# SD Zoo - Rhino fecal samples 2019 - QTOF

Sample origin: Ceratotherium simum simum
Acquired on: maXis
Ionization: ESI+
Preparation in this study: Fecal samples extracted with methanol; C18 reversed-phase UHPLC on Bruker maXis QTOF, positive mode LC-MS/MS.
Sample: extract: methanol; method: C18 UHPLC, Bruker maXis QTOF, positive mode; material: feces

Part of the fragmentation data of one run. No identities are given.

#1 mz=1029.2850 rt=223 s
369.066 Th / 24.0 | 370.070 Th / 10.1 | 375.081 Th / 8.5 | 387.075 Th / 100.0 | 388.079 Th / 19.7 | 389.082 Th / 4.0 | 699.174 Th / 94.3 | 700.177 Th / 36.0 | 701.181 Th / 7.8

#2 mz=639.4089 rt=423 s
109.064 Th / 1.1 | 121.064 Th / 1.1 | 123.041 Th / 3.2 | 123.083 Th / 2.6 | 124.051 Th / 1.3 | 147.116 Th / 1.1 | 181.087 Th / 2.0 | 193.088 Th / 2.1 | 193.121 Th / 1.2 | 195.100 Th / 1.9 | 209.080 Th / 1.5 | 211.095 Th / 1.1 | 223.096 Th / 1.3 | 235.098 Th / 1.1 | 237.110 Th / 1.5 | 253.110 Th / 1.2 | 277.138 Th / 1.1 | 279.159 Th / 1.7 | 293.135 Th / 1.3 | 295.132 Th / 1.3 | 311.152 Th / 1.3 | 323.149 Th / 1.8 | 337.160 Th / 1.6 | 339.175 Th / 1.4 | 349.197 Th / 1.2 | 368.177 Th / 1.1 | 637.368 Th / 1.6 | 639.407 Th / 100.0

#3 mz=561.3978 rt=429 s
123.041 Th / 15.7 | 137.060 Th / 6.8 | 177.091 Th / 4.3 | 181.086 Th / 5.5 | 197.074 Th / 6.5 | 209.077 Th / 11.2 | 255.124 Th / 4.7 | 265.101 Th / 5.1 | 307.188 Th / 5.0 | 317.175 Th / 7.1 | 385.187 Th / 5.6 | 559.311 Th / 7.8 | 561.399 Th / 100.0

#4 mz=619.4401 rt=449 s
123.042 Th / 5.0 | 123.081 Th / 2.4 | 125.995 Th / 3.1 | 135.084 Th / 2.4 | 137.057 Th / 6.3 | 181.084 Th / 3.2 | 197.081 Th / 2.6 | 209.080 Th / 2.2 | 289.942 Th / 3.5 | 329.154 Th / 2.5 | 331.955 Th / 4.4 | 341.157 Th / 2.6 | 349.963 Th / 3.1 | 351.962 Th / 4.5 | 373.969 Th / 2.7 | 393.973 Th / 10.8 | 411.984 Th / 2.5 | 413.978 Th / 9.7 | 415.978 Th / 4.9 | 455.990 Th / 10.3 | 457.985 Th / 3.3 | 475.996 Th / 6.9 | 477.991 Th / 22.4 | 478.987 Th / 2.3 | 540.008 Th / 45.5 | 541.005 Th / 3.3 | 558.015 Th / 22.5 | 619.438 Th / 100.0

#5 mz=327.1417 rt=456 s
109.098 Th / 14.8 | 121.062 Th / 19.4 | 123.041 Th / 32.1 | 123.082 Th / 33.2 | 138.065 Th / 18.8 | 139.074 Th / 18.8 | 177.124 Th / 15.9 | 183.063 Th / 30.7 | 184.205 Th / 16.6 | 186.223 Th / 100.0 | 187.225 Th / 41.1 | 197.076 Th / 22.5 | 267.123 Th / 20.8 | 325.171 Th / 15.5 | 325.200 Th / 16.4

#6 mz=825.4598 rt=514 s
123.040 Th / 9.6 | 137.059 Th / 11.4 | 181.086 Th / 6.6 | 197.078 Th / 6.2 | 209.078 Th / 6.0 | 211.091 Th / 4.0 | 223.096 Th / 4.6 | 235.130 Th / 4.2 | 237.109 Th / 6.2 | 255.117 Th / 5.3 | 281.134 Th / 7.9 | 293.138 Th / 3.7 | 295.156 Th / 5.7 | 309.167 Th / 5.8 | 311.143 Th / 4.3 | 343.176 Th / 4.7 | 345.148 Th / 4.2 | 367.178 Th / 3.8 | 369.191 Th / 4.0 | 381.152 Th / 3.8 | 385.179 Th / 5.0 | 397.183 Th / 6.0 | 447.353 Th / 3.9 | 479.266 Th / 5.2 | 539.285 Th / 4.4 | 567.314 Th / 7.1 | 737.407 Th / 5.7 | 825.461 Th / 100.0

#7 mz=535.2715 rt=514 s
123.042 Th / 8.2 | 137.057 Th / 6.0 | 138.064 Th / 3.3 | 151.075 Th / 3.4 | 163.074 Th / 5.7 | 177.088 Th / 4.1 | 179.067 Th / 4.8 | 179.105 Th / 2.7 | 181.084 Th / 2.9 | 195.099 Th / 3.6 | 197.079 Th / 4.5 | 223.095 Th / 3.2 | 235.133 Th / 3.9 | 237.110 Th / 3.8 | 249.111 Th / 2.9 | 255.119 Th / 5.2 | 271.118 Th / 3.9 | 293.171 Th / 3.3 | 295.116 Th / 3.9 | 307.156 Th / 3.6 | 323.143 Th / 2.7 | 463.290 Th / 3.3 | 476.258 Th / 4.4 | 507.271 Th / 4.6 | 533.255 Th / 4.8 | 533.381 Th / 6.7 | 533.422 Th / 4.1 | 535.268 Th / 100.0

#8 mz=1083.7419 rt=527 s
123.041 Th / 2.2 | 123.081 Th / 1.7 | 165.053 Th / 1.7 | 195.100 Th / 2.5 | 197.080 Th / 1.6 | 237.116 Th / 1.7 | 271.113 Th / 2.1 | 377.176 Th / 2.0 | 431.228 Th / 1.8 | 439.234 Th / 2.1 | 501.265 Th / 3.0 | 535.259 Th / 1.6 | 541.297 Th / 1.9 | 573.288 Th / 2.2 | 1079.672 Th / 1.7 | 1083.744 Th / 100.0

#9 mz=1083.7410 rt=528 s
123.040 Th / 2.2 | 189.132 Th / 2.6 | 195.101 Th / 4.7 | 197.078 Th / 4.0 | 253.096 Th / 2.4 | 255.125 Th / 4.1 | 309.123 Th / 2.1 | 337.159 Th / 2.1 | 369.181 Th / 2.1 | 477.245 Th / 2.2 | 497.244 Th / 2.6 | 573.266 Th / 2.2 | 593.277 Th / 2.3 | 597.332 Th / 2.4 | 1025.706 Th / 3.4 | 1083.742 Th / 100.0

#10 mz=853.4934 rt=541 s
123.042 Th / 9.4 | 124.048 Th / 2.7 | 137.057 Th / 2.7 | 183.061 Th / 2.7 | 193.079 Th / 2.6 | 195.103 Th / 3.0 | 223.093 Th / 3.1 | 255.123 Th / 4.5 | 269.139 Th / 3.8 | 291.156 Th / 2.7 | 295.155 Th / 3.1 | 309.176 Th / 2.8 | 323.146 Th / 3.5 | 369.149 Th / 3.6 | 369.196 Th / 2.9 | 385.182 Th / 3.8 | 387.197 Th / 2.6 | 397.183 Th / 4.2 | 421.221 Th / 4.1 | 439.224 Th / 2.9 | 455.226 Th / 3.6 | 475.264 Th / 2.9 | 493.285 Th / 2.9 | 567.313 Th / 2.9 | 581.330 Th / 2.7 | 765.445 Th / 5.0 | 851.562 Th / 3.6 | 853.491 Th / 100.0

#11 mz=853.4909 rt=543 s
123.041 Th / 9.2 | 137.057 Th / 7.2 | 179.103 Th / 5.6 | 181.083 Th / 10.2 | 193.078 Th / 4.8 | 195.101 Th / 8.7 | 197.083 Th / 8.4 | 209.078 Th / 10.5 | 211.094 Th / 5.5 | 237.111 Th / 5.8 | 249.108 Th / 8.0 | 253.103 Th / 10.5 | 255.121 Th / 5.3 | 269.134 Th / 6.9 | 281.134 Th / 5.6 | 309.168 Th / 6.6 | 327.147 Th / 4.9 | 369.188 Th / 6.2 | 385.183 Th / 5.1 | 387.200 Th / 7.6 | 395.203 Th / 7.2 | 403.197 Th / 5.2 | 409.221 Th / 6.7 | 449.219 Th / 4.9 | 457.250 Th / 6.4 | 459.222 Th / 5.7 | 851.564 Th / 7.9 | 853.495 Th / 100.0

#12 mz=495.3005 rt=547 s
109.101 Th / 4.4 | 121.062 Th / 4.3 | 123.042 Th / 12.2 | 123.081 Th / 3.9 | 137.056 Th / 5.0 | 163.073 Th / 4.0 | 165.051 Th / 4.4 | 177.089 Th / 3.7 | 179.070 Th / 4.7 | 181.083 Th / 6.9 | 193.083 Th / 5.5 | 197.081 Th / 5.8 | 209.078 Th / 7.1 | 211.092 Th / 3.7 | 221.115 Th / 3.9 | 235.130 Th / 5.7 | 237.111 Th / 11.8 | 249.112 Th / 3.7 | 251.089 Th / 5.0 | 251.125 Th / 3.8 | 253.106 Th / 3.8 | 267.122 Th / 3.8 | 295.149 Th / 5.4 | 309.129 Th / 4.4 | 311.145 Th / 4.1 | 323.145 Th / 4.3 | 493.245 Th / 4.9 | 495.299 Th / 100.0
